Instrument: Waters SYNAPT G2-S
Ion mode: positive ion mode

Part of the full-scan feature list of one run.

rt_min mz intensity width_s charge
0.70 142.949 1.4e3 20 -
0.84 255.095 1.9e3 13 -
0.84 155.082 1.6e3 13 -
0.84 196.060 1.6e3 13 -
0.84 253.077 1.5e3 17 -
0.84 124.040 1.3e3 17 -
0.84 186.111 1.2e3 20 -
0.84 148.061 1.2e3 28 -
0.84 146.118 1.2e3 17 -
0.84 156.102 1.0e3 25 -
0.84 126.092 1.0e3 25 -
0.84 298.054 9.4e2 28 -
0.90 230.081 1.0e3 15 -
0.98 180.052 1.4e3 20 -
0.98 404.996 1.4e3 15 -
0.98 444.989 1.4e3 15 -
0.98 158.093 1.3e3 24 -
0.98 349.138 9.3e2 16 -
0.98 261.988 9.0e2 16 -
0.98 145.966 7.7e2 20 -
1.04 172.097 1.9e3 33 -
1.04 222.074 1.6e3 16 -
1.04 163.087 1.6e3 20 -
1.04 230.138 1.3e3 16 -
1.04 353.084 1.1e3 25 -
1.04 350.122 9.3e2 16 -
1.04 124.991 7.9e2 15 -
1.04 186.992 7.0e2 20 -
1.04 111.008 6.8e2 25 -
1.04 101.977 6.1e2 20 -
1.04 273.974 5.1e2 16 -
1.04 131.951 4.8e2 36 -
1.04 155.951 4.1e2 33 -
1.04 170.995 3.2e2 28 -
1.10 101.060 1.6e3 15 -
1.10 194.960 1.2e3 15 -
1.10 168.029 1.2e3 20 -
1.10 236.016 8.2e2 28 -
1.18 198.075 1.9e3 16 -
1.18 303.069 1.6e3 28 -
1.18 191.038 1.4e3 37 -
1.18 230.102 1.2e3 28 -
1.23 288.121 1.6e3 24 -
1.23 167.083 1.3e3 31 -
1.23 267.079 5.9e2 20 -
1.23 269.160 5.8e2 24 -
1.23 186.149 4.8e2 16 -
1.23 177.057 4.0e2 36 -
1.23 408.124 3.7e2 31 -
1.23 270.095 3.6e2 28 -
1.23 232.984 2.8e2 23 -
1.31 185.092 1.6e3 20 -
1.31 151.062 1.5e3 21 -
1.31 195.912 1.3e3 41 -
1.31 182.045 8.7e2 20 -
1.31 159.957 4.9e2 23 -
1.31 153.911 4.7e2 24 -
1.31 197.900 3.7e2 23 -
1.31 169.906 3.2e2 23 -
1.37 104.071 1.4e3 16 -
1.37 143.081 1.0e3 28 -
1.37 273.058 9.2e2 23 -
1.37 237.018 9.0e2 24 -
1.37 413.265 7.4e2 44 -
1.37 358.106 5.4e2 31 -
1.37 177.957 5.0e2 36 -
1.37 218.929 4.9e2 23 -
1.37 167.917 4.0e2 15 -
1.37 158.961 3.6e2 28 -
1.37 110.009 2.9e2 20 -
1.37 385.189 2.6e2 21 -
1.45 149.023 1.9e3 15 -
1.45 166.123 1.0e3 15 -
1.45 190.017 9.3e2 20 -
1.45 300.052 6.7e2 15 -
1.45 126.972 4.5e2 40 -
1.45 187.127 2.9e2 35 -
1.50 359.036 1.5e3 16 -
1.50 252.109 1.3e3 16 -
1.50 137.988 1.0e3 51 -
1.50 140.082 1.0e3 12 -
1.50 164.986 9.6e2 15 -
1.50 242.012 6.3e2 20 -
1.50 243.045 5.6e2 40 -
1.50 182.996 5.5e2 31 -
1.50 112.956 4.3e2 23 -
1.50 139.988 4.0e2 24 -
1.50 219.050 3.0e2 15 -
1.56 159.065 1.5e3 15 -
1.56 322.039 1.2e3 20 -
1.56 190.934 5.6e2 36 -
1.56 268.910 4.8e2 23 -
1.64 237.978 1.5e3 12 -
1.64 141.959 6.5e2 48 -
1.64 125.986 4.1e2 36 -
1.64 123.056 3.2e2 20 -
1.70 180.981 1.5e3 16 -
1.70 144.067 6.3e2 25 -
1.84 131.050 1.8e3 52 -
1.92 382.112 1.9e3 29 -
